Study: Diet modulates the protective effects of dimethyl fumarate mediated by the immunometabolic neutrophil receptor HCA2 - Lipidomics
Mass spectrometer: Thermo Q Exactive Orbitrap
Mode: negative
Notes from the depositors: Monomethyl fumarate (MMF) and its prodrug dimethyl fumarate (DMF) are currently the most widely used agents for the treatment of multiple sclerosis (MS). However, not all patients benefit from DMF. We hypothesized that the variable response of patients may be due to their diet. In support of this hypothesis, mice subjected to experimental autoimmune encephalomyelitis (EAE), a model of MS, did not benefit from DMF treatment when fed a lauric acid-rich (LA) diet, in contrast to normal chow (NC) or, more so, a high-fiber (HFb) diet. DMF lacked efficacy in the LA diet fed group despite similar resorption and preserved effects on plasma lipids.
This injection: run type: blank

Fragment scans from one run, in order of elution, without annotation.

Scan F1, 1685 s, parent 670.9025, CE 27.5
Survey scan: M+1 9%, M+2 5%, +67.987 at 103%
241.1183 = 46
238.7565 = 62
166.8168 = 48
147.8742 = 49
112.9876 = 67
91.9785 = 83
91.9725 = 100

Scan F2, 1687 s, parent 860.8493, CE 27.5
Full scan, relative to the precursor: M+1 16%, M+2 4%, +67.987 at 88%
680.8001 = 30
509.9278 = 26
383.0258 = 25
330.2791 = 25
248.9613 = 58
180.9730 = 31
112.9873 = 65
104.9435 = 23
101.0697 = 21
91.9751 = 100
83.9249 = 20
64.0905 = 18

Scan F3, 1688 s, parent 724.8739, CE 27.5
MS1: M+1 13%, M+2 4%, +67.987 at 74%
537.5760 = 39
248.9600 = 40
227.9856 = 37
191.9292 = 37
187.1591 = 38
180.9736 = 43
112.9870 = 73
91.9765 = 100
62.9824 = 26
56.0539 = 27

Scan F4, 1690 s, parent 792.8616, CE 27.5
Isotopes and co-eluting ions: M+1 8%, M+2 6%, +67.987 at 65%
507.2804 = 26
367.1491 = 25
359.2903 = 23
248.9616 = 54
246.1421 = 22
210.2608 = 26
154.0033 = 21
112.9870 = 37
94.8580 = 20
91.9765 = 100
81.9696 = 20
75.0163 = 24
61.9043 = 21
58.9848 = 22

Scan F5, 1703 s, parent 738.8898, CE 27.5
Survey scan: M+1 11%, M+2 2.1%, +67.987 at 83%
495.4893 = 35
484.2594 = 39
301.3448 = 36
248.7888 = 32
112.9875 = 56
91.9786 = 59
91.9735 = 100
89.8860 = 33
58.9747 = 29

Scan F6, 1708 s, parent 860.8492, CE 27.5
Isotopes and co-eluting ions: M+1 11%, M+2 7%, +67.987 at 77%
746.8889 = 28
280.8842 = 27
248.9610 = 83
180.9740 = 40
147.9521 = 21
112.9872 = 65
91.9747 = 100

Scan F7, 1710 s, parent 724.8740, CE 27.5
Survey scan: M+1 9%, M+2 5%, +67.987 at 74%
631.1644 = 41
248.9616 = 64
193.7662 = 35
112.9869 = 54
91.9760 = 100

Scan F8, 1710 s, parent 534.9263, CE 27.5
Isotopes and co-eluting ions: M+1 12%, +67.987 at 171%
482.0264 = 27
469.1505 = 28
112.9872 = 54
91.9776 = 100
91.9714 = 57
80.9906 = 25
66.9909 = 23
63.0397 = 22
63.0150 = 22

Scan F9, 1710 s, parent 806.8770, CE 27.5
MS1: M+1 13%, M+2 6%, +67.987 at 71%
222.8683 = 26
112.9870 = 51
112.8751 = 26
91.9752 = 100
91.0341 = 24
80.0970 = 26
58.9471 = 24

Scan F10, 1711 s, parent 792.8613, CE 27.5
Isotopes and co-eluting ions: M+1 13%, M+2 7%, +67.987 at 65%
602.4197 = 26
562.2329 = 31
538.1370 = 21
516.5895 = 23
248.9605 = 56
180.9736 = 24
118.9656 = 24
112.9874 = 59
91.9753 = 100

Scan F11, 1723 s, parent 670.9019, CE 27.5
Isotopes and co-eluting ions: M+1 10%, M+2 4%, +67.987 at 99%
519.0494 = 43
245.2659 = 36
221.2594 = 41
162.8814 = 34
112.9875 = 60
91.9785 = 81
91.9727 = 100

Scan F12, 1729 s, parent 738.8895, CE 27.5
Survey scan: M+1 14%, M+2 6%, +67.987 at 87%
656.5883 = 31
508.7947 = 34
504.2742 = 33
91.9742 = 100
60.0815 = 23

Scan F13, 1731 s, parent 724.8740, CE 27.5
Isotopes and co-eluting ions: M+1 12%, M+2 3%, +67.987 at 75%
691.0823 = 45
463.1483 = 43
356.8266 = 41
248.9612 = 83
143.1316 = 39
141.1172 = 39
125.9548 = 35
112.9873 = 100
91.9781 = 87
91.9722 = 71
52.0608 = 36

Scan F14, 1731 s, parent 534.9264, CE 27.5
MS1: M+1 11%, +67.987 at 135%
394.3189 = 55
386.4323 = 50
112.9868 = 89
91.9766 = 100

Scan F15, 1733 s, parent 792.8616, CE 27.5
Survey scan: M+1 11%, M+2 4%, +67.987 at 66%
629.8113 = 25
299.6728 = 25
251.8781 = 25
249.0695 = 23
248.9613 = 72
180.9750 = 31
112.9870 = 39
91.9751 = 100
72.8990 = 20

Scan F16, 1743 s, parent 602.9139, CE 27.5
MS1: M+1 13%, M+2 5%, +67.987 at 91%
537.8273 = 35
463.0925 = 37
460.0628 = 37
453.8517 = 43
405.3168 = 36
235.0261 = 37
112.9876 = 63
91.9771 = 100

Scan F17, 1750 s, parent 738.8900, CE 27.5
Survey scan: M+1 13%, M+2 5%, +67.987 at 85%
347.2459 = 39
199.8144 = 48
182.7982 = 41
180.9744 = 61
112.9873 = 49
91.9781 = 100
91.9719 = 71
91.8770 = 37
63.0850 = 39

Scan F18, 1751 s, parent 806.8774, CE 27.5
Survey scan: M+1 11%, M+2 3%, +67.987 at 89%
672.5050 = 28
616.0701 = 28
503.3977 = 25
458.3737 = 22
379.2235 = 28
287.8308 = 24
248.9607 = 31
200.2280 = 24
152.0990 = 24
91.9750 = 100

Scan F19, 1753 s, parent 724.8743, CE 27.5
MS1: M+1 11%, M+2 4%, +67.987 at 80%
248.9614 = 52
182.0900 = 30
112.9868 = 85
92.9435 = 33
91.9791 = 55
91.9729 = 100

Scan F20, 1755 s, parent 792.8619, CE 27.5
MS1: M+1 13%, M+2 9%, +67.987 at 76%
689.9315 = 34
595.5815 = 31
248.9624 = 87
112.9871 = 56
91.9732 = 100
72.9670 = 35

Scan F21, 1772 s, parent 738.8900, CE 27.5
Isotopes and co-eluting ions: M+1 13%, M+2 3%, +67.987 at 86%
531.7753 = 29
416.7297 = 31
151.9021 = 29
112.9874 = 30
91.9771 = 100
87.8749 = 27
56.9798 = 26

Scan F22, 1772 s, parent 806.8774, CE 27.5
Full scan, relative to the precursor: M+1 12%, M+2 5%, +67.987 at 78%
762.7397 = 39
655.4855 = 35
358.4324 = 33
112.9872 = 67
94.0774 = 27
91.9732 = 100

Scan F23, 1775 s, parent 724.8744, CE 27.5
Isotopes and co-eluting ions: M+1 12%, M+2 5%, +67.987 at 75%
679.4305 = 32
430.7729 = 22
233.0632 = 19
195.9134 = 20
151.9909 = 18
112.9872 = 47
91.9752 = 100
64.9064 = 17
54.0420 = 15

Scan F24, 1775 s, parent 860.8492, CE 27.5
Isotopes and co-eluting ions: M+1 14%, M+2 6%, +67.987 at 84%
647.8067 = 37
630.7321 = 37
605.9346 = 41
385.4114 = 39
374.8528 = 43
248.9614 = 100
200.9478 = 36
112.9871 = 98
91.9780 = 98
66.0223 = 29
60.0791 = 28

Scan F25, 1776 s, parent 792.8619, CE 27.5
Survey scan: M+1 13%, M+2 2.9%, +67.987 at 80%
773.5020 = 33
248.9605 = 56
213.7596 = 30
180.9751 = 44
167.8092 = 30
134.0387 = 30
114.8791 = 31
112.9873 = 100
91.9782 = 69
91.9723 = 69
71.0554 = 29
66.9077 = 30
56.9050 = 27

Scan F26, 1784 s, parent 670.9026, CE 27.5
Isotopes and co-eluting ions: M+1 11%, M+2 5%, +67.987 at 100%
610.8355 = 31
373.4279 = 30
286.3185 = 31
257.2296 = 31
248.9615 = 33
227.0542 = 28
203.7730 = 28
165.1145 = 27
136.0630 = 30
112.9872 = 27
91.9739 = 100
71.0651 = 29
56.0484 = 25

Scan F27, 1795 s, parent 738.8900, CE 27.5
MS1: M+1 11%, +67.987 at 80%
349.2740 = 29
106.0749 = 28
106.0673 = 25
91.9764 = 100
79.0078 = 26
55.0824 = 21

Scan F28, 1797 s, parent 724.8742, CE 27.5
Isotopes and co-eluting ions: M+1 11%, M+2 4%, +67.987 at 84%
687.2952 = 38
607.3490 = 29
248.9614 = 41
142.9142 = 29
112.9872 = 36
91.9760 = 100
69.0658 = 28

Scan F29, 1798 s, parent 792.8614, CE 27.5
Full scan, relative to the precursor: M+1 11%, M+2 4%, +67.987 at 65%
656.1917 = 33
360.0677 = 34
359.6891 = 30
248.9613 = 99
180.9740 = 49
112.9872 = 95
91.9772 = 100
59.0369 = 23

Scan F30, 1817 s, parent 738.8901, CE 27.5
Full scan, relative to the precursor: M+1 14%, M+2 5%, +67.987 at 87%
266.1331 = 28
180.9726 = 30
129.8334 = 24
112.9875 = 42
103.1333 = 30
91.9768 = 100
86.8648 = 24

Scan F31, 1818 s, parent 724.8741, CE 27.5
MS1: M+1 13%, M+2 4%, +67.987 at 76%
515.4035 = 37
230.9714 = 34
108.0282 = 30
91.9778 = 100

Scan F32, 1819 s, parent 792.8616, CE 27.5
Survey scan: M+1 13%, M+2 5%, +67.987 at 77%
750.6127 = 41
530.9741 = 36
259.1552 = 34
248.9611 = 53
180.9753 = 43
161.9182 = 32
136.9219 = 35
112.9873 = 77
91.9788 = 60
91.9726 = 100

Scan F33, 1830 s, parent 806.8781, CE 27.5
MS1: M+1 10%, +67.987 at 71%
795.9301 = 30
662.7116 = 26
479.2612 = 31
470.4566 = 26
215.0794 = 23
112.9879 = 38
91.9764 = 100
76.0441 = 19

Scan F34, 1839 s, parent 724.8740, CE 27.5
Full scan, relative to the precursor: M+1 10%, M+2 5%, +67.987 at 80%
547.5392 = 41
535.2713 = 41
447.0288 = 42
405.2891 = 42
348.7343 = 45
251.1577 = 49
250.2778 = 43
248.9612 = 64
167.9288 = 43
112.9874 = 87
91.9733 = 100

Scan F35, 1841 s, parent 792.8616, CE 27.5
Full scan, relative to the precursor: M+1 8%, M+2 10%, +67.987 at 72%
723.2906 = 36
469.5265 = 22
316.9465 = 34
248.9612 = 71
112.9870 = 63
91.9748 = 100

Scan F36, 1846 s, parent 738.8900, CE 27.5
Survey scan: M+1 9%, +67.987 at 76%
695.7391 = 27
391.0235 = 27
390.9757 = 30
356.3576 = 26
261.2408 = 24
248.9614 = 28
112.9873 = 31
91.9754 = 100

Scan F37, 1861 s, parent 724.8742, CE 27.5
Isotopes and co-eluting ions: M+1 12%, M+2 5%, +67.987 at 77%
521.7201 = 33
421.1889 = 44
302.0617 = 35
248.9619 = 45
222.2203 = 35
180.9745 = 38
151.1842 = 28
112.9869 = 78
91.9742 = 100
89.8690 = 32
66.9726 = 24

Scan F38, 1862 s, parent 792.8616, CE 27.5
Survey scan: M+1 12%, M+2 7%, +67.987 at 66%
601.1981 = 39
316.9488 = 42
252.8201 = 32
248.9613 = 100
120.0398 = 30
112.9877 = 52
91.9784 = 52
91.9724 = 67
80.0085 = 28

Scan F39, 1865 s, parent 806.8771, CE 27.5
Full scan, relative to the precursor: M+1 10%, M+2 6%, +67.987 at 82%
638.5985 = 40
301.9013 = 42
248.9616 = 72
112.9869 = 43
91.9779 = 100
91.9722 = 72
69.0969 = 35
61.9033 = 35

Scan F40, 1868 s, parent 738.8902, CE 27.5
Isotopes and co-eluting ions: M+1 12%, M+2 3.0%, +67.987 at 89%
546.3267 = 34
496.5598 = 33
405.7523 = 34
394.9393 = 40
266.3294 = 45
222.2042 = 36
158.8433 = 34
132.1170 = 31
112.9868 = 52
91.9738 = 100
90.9397 = 35

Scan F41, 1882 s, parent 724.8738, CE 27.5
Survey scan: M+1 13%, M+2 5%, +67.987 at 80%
567.6974 = 36
467.1039 = 35
303.7234 = 38
248.9620 = 40
193.1371 = 27
180.9730 = 39
146.0036 = 30
112.9873 = 43
111.9744 = 33
100.8889 = 29
91.9770 = 100

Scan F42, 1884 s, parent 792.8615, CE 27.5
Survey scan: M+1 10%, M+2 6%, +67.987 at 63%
489.9920 = 37
361.9719 = 32
321.2339 = 35
316.9488 = 36
248.9610 = 87
203.7833 = 35
184.9981 = 39
145.0130 = 28
138.0564 = 36
112.9872 = 63
91.9776 = 100
70.0659 = 26

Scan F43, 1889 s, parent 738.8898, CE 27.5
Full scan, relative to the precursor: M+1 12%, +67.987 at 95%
505.6524 = 28
369.1630 = 27
120.8857 = 22
112.9865 = 25
101.0958 = 22
92.8945 = 20
91.9756 = 100
73.9106 = 19
55.9328 = 17

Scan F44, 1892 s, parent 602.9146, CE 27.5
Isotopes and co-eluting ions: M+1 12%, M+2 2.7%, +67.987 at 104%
460.3904 = 50
140.0817 = 44
112.9874 = 100
91.9775 = 95
65.9330 = 45
60.9945 = 36
59.0233 = 36
55.9926 = 43

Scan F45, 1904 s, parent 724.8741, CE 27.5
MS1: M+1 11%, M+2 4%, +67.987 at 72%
289.7911 = 44
248.9603 = 100
210.2134 = 49
165.9663 = 44
112.9872 = 86
91.9781 = 55
91.9728 = 81
64.9043 = 38

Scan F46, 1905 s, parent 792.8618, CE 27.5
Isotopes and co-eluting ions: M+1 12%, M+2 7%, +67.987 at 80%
433.3814 = 23
366.7268 = 23
277.9045 = 24
248.9614 = 50
112.9870 = 40
102.9920 = 24
91.9746 = 100
73.8962 = 22
72.9520 = 26
56.9171 = 22

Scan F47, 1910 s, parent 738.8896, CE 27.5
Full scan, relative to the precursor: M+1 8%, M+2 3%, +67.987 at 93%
212.1383 = 24
194.1518 = 29
180.9743 = 24
149.9853 = 25
112.9872 = 44
91.9767 = 100

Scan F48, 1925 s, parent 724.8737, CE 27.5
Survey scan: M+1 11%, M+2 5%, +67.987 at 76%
722.6465 = 33
608.2992 = 40
604.9141 = 38
589.8900 = 37
307.8274 = 31
248.9607 = 65
207.2536 = 33
180.9748 = 36
112.9869 = 38
91.9748 = 100

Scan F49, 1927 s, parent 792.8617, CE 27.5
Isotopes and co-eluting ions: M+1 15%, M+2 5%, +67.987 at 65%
539.5460 = 44
437.8045 = 41
418.2934 = 43
316.9490 = 54
248.9600 = 64
128.9196 = 36
112.9871 = 86
91.9791 = 62
91.9732 = 100

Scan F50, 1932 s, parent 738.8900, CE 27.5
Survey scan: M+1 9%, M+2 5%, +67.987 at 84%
248.9613 = 29
138.8508 = 25
91.9799 = 24
91.9748 = 100
67.0934 = 21

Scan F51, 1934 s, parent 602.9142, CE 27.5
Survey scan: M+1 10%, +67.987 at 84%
248.9616 = 39
112.9871 = 55
91.9744 = 100
65.8901 = 25
